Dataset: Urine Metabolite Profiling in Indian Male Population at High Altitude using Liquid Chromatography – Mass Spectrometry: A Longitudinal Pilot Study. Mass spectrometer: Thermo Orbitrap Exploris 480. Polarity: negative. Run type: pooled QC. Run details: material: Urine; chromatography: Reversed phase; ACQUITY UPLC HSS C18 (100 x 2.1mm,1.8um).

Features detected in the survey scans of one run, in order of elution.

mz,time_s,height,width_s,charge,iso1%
367.2112,403,6.7e6,4,-,-
271.1178,403,6.2e6,9,-,-
183.1020,403,5.3e6,6,-,-
831.3264,403,5.2e6,6,-,-
493.2276,403,4.1e6,6,-,-
727.2432,403,3.0e6,18,-,-
892.3510,403,2.3e6,6,-,-
593.1890,404,1.4e7,3,-,-
385.1852,404,1.3e7,10,1,22
845.3418,404,1.0e7,6,-,-
691.3162,404,7.9e6,6,-,-
751.3371,404,7.5e6,4,-,-
837.3731,404,7.3e6,4,-,-
805.3111,404,6.5e6,5,-,-
273.1334,404,4.9e6,5,-,-
353.0864,404,4.9e6,5,-,-
253.0344,404,4.8e6,4,-,-
791.3680,404,4.4e6,6,-,-
197.1176,404,4.2e6,5,-,-
251.1279,404,2.8e6,9,-,-
360.2378,404,2.7e6,6,-,-
491.1912,405,1.6e7,8,1,27
165.0915,405,1.3e7,5,-,-
327.1075,405,1.2e7,4,-,-
640.3314,405,9.8e6,4,-,-
607.2047,405,9.0e6,4,-,-
437.1437,405,6.9e6,5,-,-
137.0241,405,6.9e6,5,-,-
481.2427,405,6.4e6,5,-,-
345.1001,405,4.8e6,11,-,-
707.3108,405,4.3e6,5,-,-
303.0534,405,4.1e6,9,-,-
777.3519,405,2.8e6,8,-,-
285.1698,405,2.4e6,5,-,-
947.4454,405,2.2e6,7,-,-
655.3065,406,1.8e7,5,-,-
643.3062,406,7.2e6,4,-,-
246.0475,406,5.6e6,4,-,-
489.2323,406,4.1e6,8,-,-
476.2200,406,3.8e6,8,-,-
447.0916,406,3.5e6,5,-,-
239.1280,406,3.3e6,5,-,-
411.1282,406,2.4e6,9,-,-
695.3010,407,1.7e7,4,-,-
364.1024,407,1.4e7,4,-,-
655.3425,407,1.3e7,4,-,-
695.3373,407,1.3e7,4,-,-
145.0615,407,1.0e7,4,-,-
427.1229,407,1.0e7,4,-,-
270.1472,407,9.2e6,4,-,-
251.1392,407,8.9e6,4,-,-
226.3898,407,8.5e6,5,-,-
457.1622,407,7.1e6,4,-,-
629.2910,407,6.5e6,4,-,-
207.1496,407,6.5e6,4,-,-
631.3423,407,6.5e6,4,-,-
341.1228,407,6.4e6,3,-,-
653.3266,407,6.3e6,4,-,-
306.1370,407,6.1e6,4,-,-
531.2792,407,5.8e6,8,-,-
305.1263,407,4.5e6,4,-,-
273.0429,408,1.9e7,7,1,9
697.3535,408,1.8e7,4,1,37
223.0604,408,1.5e7,4,-,-
657.3225,408,1.0e7,5,-,-
540.2099,408,8.7e6,6,-,-
713.3485,408,6.5e6,4,-,-
643.3426,408,5.2e6,5,-,-
323.0584,408,4.7e6,7,-,-
701.3477,408,4.5e6,4,-,-
248.9888,408,4.2e6,9,-,-
393.2382,408,3.7e6,4,-,-
323.1125,408,3.3e6,4,-,-
549.2900,408,3.1e6,21,-,-
385.1127,409,1.9e7,6,-,-
203.1282,409,1.8e7,4,-,-
279.1340,409,1.6e7,4,-,-
153.0917,409,1.6e7,5,-,-
572.2515,409,1.2e7,4,1,24
373.1854,409,1.1e7,14,-,-
507.1886,409,7.7e6,7,-,-
595.2491,409,7.5e6,5,-,-
463.2168,409,6.3e6,7,-,-
469.1700,409,5.4e6,5,-,-
315.1074,409,3.8e6,5,-,-
275.0221,409,3.6e6,6,-,-
329.1231,409,3.4e6,5,-,-
733.2903,409,3.2e6,5,-,-
545.2585,409,3.0e6,19,-,-
425.1261,410,1.9e7,6,1,18
461.2012,410,9.6e6,8,1,25
179.0707,410,9.5e6,5,-,-
685.2149,410,9.2e6,7,-,-
867.3624,410,7.4e6,5,1,60
655.3253,410,7.1e6,5,-,-
869.3422,410,7.1e6,4,-,-
817.3473,410,6.2e6,5,-,-
449.2377,410,5.5e6,7,-,-
883.3584,410,4.7e6,6,-,-
218.9783,410,4.5e6,4,-,-
